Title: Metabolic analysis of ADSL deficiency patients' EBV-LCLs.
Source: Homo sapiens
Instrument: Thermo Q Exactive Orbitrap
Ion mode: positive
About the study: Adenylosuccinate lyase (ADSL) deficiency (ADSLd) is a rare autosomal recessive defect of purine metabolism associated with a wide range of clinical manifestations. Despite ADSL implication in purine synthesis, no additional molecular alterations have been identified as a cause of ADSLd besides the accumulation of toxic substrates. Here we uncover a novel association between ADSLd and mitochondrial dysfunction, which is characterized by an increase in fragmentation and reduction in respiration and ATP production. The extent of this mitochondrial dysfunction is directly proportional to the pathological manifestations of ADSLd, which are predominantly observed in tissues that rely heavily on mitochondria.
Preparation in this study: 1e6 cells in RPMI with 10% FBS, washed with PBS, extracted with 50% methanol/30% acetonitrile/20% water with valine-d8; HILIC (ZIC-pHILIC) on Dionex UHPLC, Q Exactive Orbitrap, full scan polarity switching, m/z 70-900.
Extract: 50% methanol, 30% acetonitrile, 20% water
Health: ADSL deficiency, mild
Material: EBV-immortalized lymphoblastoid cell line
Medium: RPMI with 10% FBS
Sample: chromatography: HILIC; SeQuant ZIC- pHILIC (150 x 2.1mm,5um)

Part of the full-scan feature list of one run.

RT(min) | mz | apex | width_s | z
20.66 | 178.107 | 7.4e4 | 149 | -
20.71 | 212.104 | 1.9e5 | 92 | -
20.73 | 149.117 | 2.2e5 | 431 | -
20.73 | 119.040 | 1.3e5 | 128 | -
20.75 | 140.972 | 1.4e5 | 152 | -
20.77 | 193.095 | 4.2e5 | 31 | -
20.81 | 244.079 | 7.4e4 | 36 | -
20.85 | 315.158 | 1.1e5 | 37 | -
20.88 | 212.064 | 1.3e5 | 15 | -
20.90 | 212.081 | 9.2e4 | 77 | -
20.90 | 212.112 | 8.7e4 | 23 | -
20.90 | 141.091 | 8.3e4 | 204 | -
20.92 | 236.113 | 1.6e5 | 223 | -
20.92 | 162.984 | 1.3e5 | 185 | -
20.92 | 182.024 | 1.2e5 | 69 | -
20.92 | 215.094 | 1.1e5 | 187 | -
20.94 | 180.159 | 2.3e5 | 218 | -
20.94 | 139.050 | 8.4e4 | 10 | -
20.98 | 344.035 | 5.0e5 | 255 | -
20.98 | 130.967 | 9.6e4 | 220 | -
20.98 | 129.127 | 9.1e4 | 136 | -
20.98 | 215.164 | 8.9e4 | 170 | -
21.00 | 98.984 | 4.1e5 | 26 | -
21.00 | 214.099 | 2.5e5 | 190 | -
21.00 | 401.248 | 1.0e5 | 36 | -
21.00 | 164.136 | 9.7e4 | 257 | -
21.03 | 212.085 | 2.4e5 | 98 | -
21.03 | 169.086 | 8.2e4 | 187 | -
21.07 | 98.984 | 4.8e5 | 6 | -
21.07 | 346.032 | 4.7e5 | 246 | -
21.07 | 212.087 | 2.5e5 | 86 | -
21.07 | 212.106 | 2.5e5 | 97 | -
21.07 | 406.222 | 1.2e5 | 19 | -
21.07 | 211.133 | 1.1e5 | 28 | -
21.07 | 212.109 | 9.3e4 | 79 | -
21.07 | 186.124 | 7.9e4 | 32 | -
21.07 | 153.066 | 7.8e4 | 140 | -
21.07 | 261.160 | 7.7e4 | 32 | -
21.07 | 192.087 | 7.6e4 | 8 | -
21.07 | 307.152 | 7.4e4 | 20 | -
21.07 | 196.133 | 7.4e4 | 38 | -
21.09 | 212.128 | 1.5e5 | 41 | -
21.09 | 343.296 | 9.0e4 | 9 | -
21.09 | 175.108 | 8.2e4 | 262 | -
21.09 | 156.066 | 7.7e4 | 55 | -
21.11 | 512.416 | 1.4e5 | 11 | -
21.11 | 134.081 | 1.3e5 | 69 | -
21.11 | 293.174 | 1.1e5 | 38 | -
21.11 | 268.104 | 8.3e4 | 89 | -
21.11 | 168.066 | 7.8e4 | 12 | -
21.11 | 171.102 | 7.2e4 | 93 | -
21.13 | 300.180 | 1.0e5 | 51 | -
21.13 | 354.285 | 8.7e4 | 17 | -
21.13 | 127.075 | 8.6e4 | 60 | -
21.13 | 272.186 | 8.4e4 | 66 | -
21.13 | 283.154 | 8.1e4 | 66 | -
21.13 | 256.154 | 7.8e4 | 95 | -
21.13 | 183.113 | 7.6e4 | 121 | -
21.15 | 526.432 | 2.4e5 | 10 | -
21.15 | 468.390 | 2.0e5 | 15 | -
21.15 | 570.457 | 1.0e5 | 14 | -
21.15 | 307.190 | 9.0e4 | 54 | -
21.15 | 196.097 | 8.8e4 | 235 | -
21.15 | 336.180 | 8.3e4 | 28 | -
21.15 | 298.165 | 7.7e4 | 19 | -
21.18 | 482.405 | 3.5e5 | 13 | 1
21.18 | 197.117 | 2.5e5 | 47 | -
21.18 | 424.363 | 2.4e5 | 15 | 1
21.18 | 256.175 | 1.9e5 | 20 | -
21.18 | 151.112 | 9.0e4 | 98 | -
21.18 | 201.160 | 8.1e4 | 93 | -
21.18 | 350.196 | 7.7e4 | 20 | -
21.18 | 370.234 | 7.3e4 | 36 | -
21.20 | 438.379 | 5.0e5 | 13 | 1
21.20 | 98.984 | 4.9e5 | 11 | -
21.20 | 496.421 | 2.5e5 | 11 | -
21.20 | 316.188 | 1.8e5 | 22 | -
21.20 | 251.164 | 1.7e5 | 38 | -
21.20 | 313.191 | 1.3e5 | 17 | -
21.20 | 282.170 | 1.1e5 | 37 | -
21.20 | 143.107 | 1.1e5 | 181 | -
21.20 | 241.144 | 8.9e4 | 99 | -
21.20 | 212.077 | 8.8e4 | 54 | -
21.20 | 338.196 | 8.4e4 | 14 | -
21.20 | 156.113 | 8.2e4 | 75 | -
21.20 | 187.144 | 8.1e4 | 22 | -
21.20 | 283.175 | 7.8e4 | 32 | -
21.20 | 193.122 | 7.4e4 | 46 | -
21.20 | 308.185 | 7.3e4 | 8 | -
21.22 | 173.081 | 1.6e5 | 94 | -
21.22 | 540.447 | 1.4e5 | 17 | -
21.22 | 237.148 | 1.2e5 | 37 | -
21.22 | 154.086 | 1.2e5 | 139 | -
21.22 | 284.186 | 1.1e5 | 46 | -
21.22 | 252.159 | 1.0e5 | 83 | -
21.22 | 214.107 | 9.8e4 | 60 | -
21.22 | 238.144 | 9.7e4 | 89 | -
21.22 | 240.159 | 9.3e4 | 51 | -
21.22 | 125.096 | 8.7e4 | 32 | -
21.22 | 253.143 | 8.7e4 | 52 | -
